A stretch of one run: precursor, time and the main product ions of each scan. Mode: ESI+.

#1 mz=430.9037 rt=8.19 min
363.2234/100
226.9530/71
158.9647/47
364.2324/39
317.1827/18
369.2317/18
365.2272/17
428.3225/16
369.2814/16
229.0499/16

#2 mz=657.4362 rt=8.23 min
226.9523/100
617.2377/97
158.9674/77
626.3591/76
90.9751/70
331.1926/68
294.9341/66
655.3134/59
305.1517/56
279.2250/55

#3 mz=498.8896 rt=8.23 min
158.9649/100
497.3204/87
226.9509/52
205.1249/47
262.9154/36
355.1608/36
228.0326/34
364.2156/34
217.1070/33
159.9723/30

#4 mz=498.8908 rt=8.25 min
226.9527/100
497.3189/26
300.0967/25
158.9596/24
219.0672/15
434.3421/15
227.9543/14
496.3890/13
484.2087/12
497.2585/12

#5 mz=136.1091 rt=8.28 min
121.0886/100
120.0814/54
59.9629/22
122.0843/20
106.0648/19
122.0907/19
107.0733/19
134.0934/17
118.0608/13

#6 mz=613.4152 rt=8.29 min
591.4313/100
573.4204/98
399.1897/93
438.1878/93
336.1953/87
349.1444/85
272.8567/83
200.9422/78
110.0280/75
181.0813/75

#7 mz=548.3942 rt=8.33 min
376.3936/100
394.4021/29
474.3574/21
230.9570/20
158.9820/19
530.3890/18
251.1423/17
142.0318/17
271.1169/15
521.2672/15

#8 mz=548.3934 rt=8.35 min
376.3928/100
394.4054/22
475.3693/22
474.3545/21
377.3857/20
531.3862/20
546.3871/17
262.9288/17
265.1375/17
142.0344/17

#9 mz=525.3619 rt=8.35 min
523.6024/100
262.9256/64
522.5973/56
264.9269/54
158.9723/52
322.8544/47
331.8491/45
216.9386/44
301.2156/40
441.2266/40

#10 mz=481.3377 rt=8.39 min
199.0950/100
158.9615/90
464.5079/88
193.0838/87
154.0493/84
238.2601/84
184.0742/81
164.9206/79
309.1619/79
438.2953/74

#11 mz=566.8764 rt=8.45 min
226.9516/100
158.9653/45
227.9567/27
176.0926/18
212.0615/18
104.1043/18
228.9603/15
442.7633/15
287.9635/14
344.8527/14

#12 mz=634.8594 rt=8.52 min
226.9509/100
362.9368/27
158.9634/18
321.2573/15
430.9108/14
476.8753/14
502.9022/13
265.9641/11
177.0941/10
277.1802/10

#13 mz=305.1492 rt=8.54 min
279.1651/100
179.9554/65
204.0744/63
91.0492/60
303.1663/33

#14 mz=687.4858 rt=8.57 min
353.2711/100
510.8536/77
395.1815/67
603.2100/65
259.0906/62
114.0925/61
226.9682/57
321.1627/57
347.8865/57
483.2050/57

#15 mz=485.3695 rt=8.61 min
288.9422/100
311.1218/90
145.9577/85
158.9618/85
235.1222/71
185.0772/68
451.2394/67
140.9615/63
177.0622/62
385.2408/62

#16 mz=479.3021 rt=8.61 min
343.2229/100
420.2953/85
237.1103/81
409.3352/79
422.3560/79
476.3318/75
431.3443/72
249.1560/69
263.1249/68
477.3053/68

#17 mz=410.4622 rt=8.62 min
186.2188/100
127.9969/83
322.1779/69
230.0504/67
351.1735/65
214.2542/54
132.9755/53
326.1985/50
259.1242/49
217.1625/47

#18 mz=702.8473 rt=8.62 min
226.9522/100
430.9111/23
227.9513/14
700.9586/14
338.2926/13
88.9683/13
425.1911/13
457.2116/13
431.9314/13
699.5103/12

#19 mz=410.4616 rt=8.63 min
182.0918/100
186.2186/86
393.2227/78
187.2330/74
135.0928/71
149.0175/66
277.2194/65
138.9859/58
156.0319/58
214.2539/54

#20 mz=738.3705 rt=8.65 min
226.9541/100
385.1691/38
184.0734/36
467.1534/36
362.9167/35
440.9145/34
446.9023/32
185.0765/32
395.9021/31
381.3003/30

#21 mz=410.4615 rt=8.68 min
215.2668/100
186.2166/69
159.0828/52
242.2872/50
208.9425/50
323.2300/49
158.1929/45
203.1831/45
328.0785/44
111.1164/41

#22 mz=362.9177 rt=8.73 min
158.9627/100
149.0238/36
226.9514/20
361.2985/15
112.0501/14
361.3628/13
360.3488/13
239.1290/12
249.1164/12
302.1670/12

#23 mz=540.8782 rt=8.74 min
200.9523/100
201.1009/22
226.9601/22
135.0035/18
236.9305/16
386.2356/16
336.9267/16
395.2049/15
413.2055/15
539.2662/14

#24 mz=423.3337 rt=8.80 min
353.2322/100
277.1440/83
394.3100/56
226.9612/55
306.1576/45
420.1510/32
159.0701/26
384.0120/24

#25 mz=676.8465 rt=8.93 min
200.9493/100
336.9303/81
226.9557/30
404.9194/25
591.3216/18
158.9675/16
341.1553/16
340.9005/16
363.1693/16
430.9052/15

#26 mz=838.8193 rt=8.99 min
430.9127/100
226.9505/73
294.9428/28
362.9268/27
703.4735/20
173.0883/18
502.3256/17
226.9815/17
288.9216/16
184.0630/15

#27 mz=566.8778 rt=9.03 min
226.9525/100
158.9643/22
159.9712/16
216.9290/10
223.9198/10
132.9807/9
533.8491/9
498.9130/9
294.9400/8
282.2740/8

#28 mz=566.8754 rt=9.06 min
226.9509/100
158.9624/29
565.3622/11
156.9447/9
505.2608/9
200.9605/9
339.1526/9
564.3647/9
288.1975/8
228.9640/7

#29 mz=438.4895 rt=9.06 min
90.9777/100
237.1028/100
298.1854/97
202.0482/76
424.9321/71
215.2593/67
226.9567/61
372.1692/55
423.2230/52
436.2060/50

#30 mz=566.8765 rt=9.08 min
226.9511/100
158.9656/39
227.9541/13
188.0548/11
294.9422/11
565.2452/11
159.9730/10
176.9757/9
230.9339/9
394.2796/9

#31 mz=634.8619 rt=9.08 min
226.9516/100
158.9661/28
226.9247/10
294.9452/9
631.4127/9
106.0526/9
362.9243/8
632.9639/8
373.9978/8
354.3114/8

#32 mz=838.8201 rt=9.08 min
362.9286/100
430.9200/96
158.9612/38
566.8966/36
226.9498/29
294.9392/27
634.8612/20
359.4359/20
227.9633/20
473.9353/18

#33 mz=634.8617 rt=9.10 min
226.9525/100
158.9657/17
148.0456/13
228.9599/13
155.0176/13
225.0140/13
227.9552/12
173.0211/12
596.3896/11
126.0303/11

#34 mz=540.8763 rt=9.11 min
200.9529/100
158.9675/23
201.9511/20
90.9792/14
129.9910/12
226.9497/11
407.3236/11
202.9649/11
301.1538/10
538.5992/10

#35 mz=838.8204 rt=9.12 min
430.9132/100
362.9233/68
498.9138/41
226.9509/23
158.9606/20
364.9377/19
566.8964/17
243.9407/15
294.9396/15
90.9732/13

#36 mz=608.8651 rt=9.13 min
200.9531/100
226.9523/63
336.9236/36
227.9537/32
265.9608/19
406.9288/18
269.1707/17
129.9816/17
338.0587/17
605.4180/17

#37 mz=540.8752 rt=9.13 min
200.9514/100
135.0058/16
226.9512/16
201.9590/15
538.5868/14
249.9233/13
158.9645/13
174.9474/13
539.3240/12
269.8437/12

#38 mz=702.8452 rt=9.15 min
226.9518/100
362.9263/48
361.3236/37
360.3244/35
362.3307/31
430.9042/21
363.2813/19
294.9354/18
366.2691/12
158.9579/9

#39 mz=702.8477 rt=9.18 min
226.9526/100
360.3232/49
361.3246/48
294.9394/35
362.3269/28
362.9295/25
227.9512/17
363.2838/16
430.9148/13
488.8800/11

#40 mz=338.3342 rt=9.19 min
135.1163/100
95.0832/63
149.1323/47
128.1058/39
121.1009/36
109.1021/34
123.1158/32
125.0962/32
107.0832/32
97.0637/29

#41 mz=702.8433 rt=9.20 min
226.9512/100
294.9363/32
362.9297/24
393.3000/15
361.3243/13
200.9473/11
310.2656/10
430.8315/10
565.4357/9
238.2512/9

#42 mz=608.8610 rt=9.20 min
200.9524/100
336.9322/26
226.9559/24
504.8893/15
235.1325/13
310.9333/12
120.0061/11
265.9701/10
275.1655/10
490.2310/10

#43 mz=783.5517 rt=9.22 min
393.2964/100
413.2656/78
414.2668/31
394.2971/25
226.9536/13
395.2961/10
415.2548/9
362.9332/6
717.0375/6
265.9674/5

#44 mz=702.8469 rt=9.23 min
226.9524/100
362.9283/31
438.5117/20
158.9636/18
430.9157/14
294.9399/9
361.0021/7
209.1637/6
335.1414/6
379.9238/6

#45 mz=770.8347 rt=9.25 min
362.9259/100
226.9525/77
430.9135/47
294.9350/29
158.9607/16
265.1397/13
566.8949/13
150.1273/13
403.3187/12
296.9397/12

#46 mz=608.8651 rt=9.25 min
200.9537/100
226.9502/23
378.9030/13
270.9749/7
339.1566/7
135.0026/6
606.4358/6
201.9557/6
235.1282/6
272.1562/6

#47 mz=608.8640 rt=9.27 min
200.9514/100
336.9343/40
226.9487/29
201.9530/12
200.8684/12
606.4558/12
129.9912/12
135.0004/11
226.9876/11
427.8090/11

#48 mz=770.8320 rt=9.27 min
430.9132/100
226.9497/71
362.9233/62
498.9023/36
499.9013/32
294.9420/29
413.2657/28
242.9745/24
401.2991/22
566.8810/21

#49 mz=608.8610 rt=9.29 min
336.9240/100
200.9513/48
404.9148/34
472.9000/19
265.9652/12
379.9277/12
392.2416/12
252.8739/10
405.8961/10
543.1024/10

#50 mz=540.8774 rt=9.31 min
200.9533/100
173.0827/32
226.9500/19
310.9237/16
321.8571/16
216.9283/15
228.9503/15
174.9528/13
393.2987/13
423.7853/12

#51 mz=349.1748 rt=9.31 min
274.2458/100
335.3601/98
109.0989/92
293.1631/75
203.1431/60
347.2504/58
288.2698/36

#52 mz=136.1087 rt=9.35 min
121.0881/100
106.0647/48
120.0801/37
136.1096/18
122.0922/16
118.0632/13
134.0945/13
57.0191/10
119.0638/9
105.0663/9

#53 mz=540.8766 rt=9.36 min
200.9523/100
158.9630/30
538.5898/23
226.9502/18
123.0380/16
539.3036/15
150.1224/15
129.9903/14
283.1087/14
312.2351/13

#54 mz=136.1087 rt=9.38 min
121.0882/100
120.0802/49
136.1117/34
106.0678/20
134.0967/12
94.0574/9
91.0526/8
120.9154/6
133.0908/6
119.0558/6

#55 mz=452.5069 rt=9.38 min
219.0976/100
189.0220/73
262.1134/71
228.2559/67
252.8683/67
200.9518/66
433.2330/64
336.9301/58
124.9423/49
208.0720/49

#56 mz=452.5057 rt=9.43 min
205.1190/100
435.2094/98
257.0428/86
285.1590/82
243.2819/78
409.1597/77
242.2834/75
228.2699/74
385.1798/69
385.2252/60

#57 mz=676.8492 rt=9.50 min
200.9539/100
336.9265/37
226.9542/36
268.9351/25
404.9119/25
265.9583/23
173.0796/20
158.9683/18
423.1619/15
242.9521/14

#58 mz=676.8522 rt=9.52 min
200.9520/100
336.9304/70
226.9525/25
404.9167/15
158.9648/12
514.8835/12
296.1356/12
229.1133/12
666.8159/11
139.0686/11

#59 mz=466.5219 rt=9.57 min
226.9507/100
129.9884/88
158.9620/84
175.9122/50
387.2555/49
295.2042/41
464.3207/41
424.4039/40
355.0708/39
237.0827/38

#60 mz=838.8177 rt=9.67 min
430.9099/100
362.9254/63
226.9498/48
498.8996/29
432.9129/21
567.8975/14
566.8972/14
294.9399/14
702.9383/10
363.9075/10

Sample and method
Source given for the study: Scleractinia
Instrument: maXis
Study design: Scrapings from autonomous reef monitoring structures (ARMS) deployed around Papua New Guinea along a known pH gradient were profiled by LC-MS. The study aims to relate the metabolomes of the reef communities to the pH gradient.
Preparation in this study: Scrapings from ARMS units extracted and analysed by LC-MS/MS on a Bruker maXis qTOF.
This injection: setting: coral reef with pH gradient, Papua New Guinea; material: ARMS unit scrapings; method: maXis qTOF LC-MS
Dataset: Papua New Guinea pH gradient ARMS
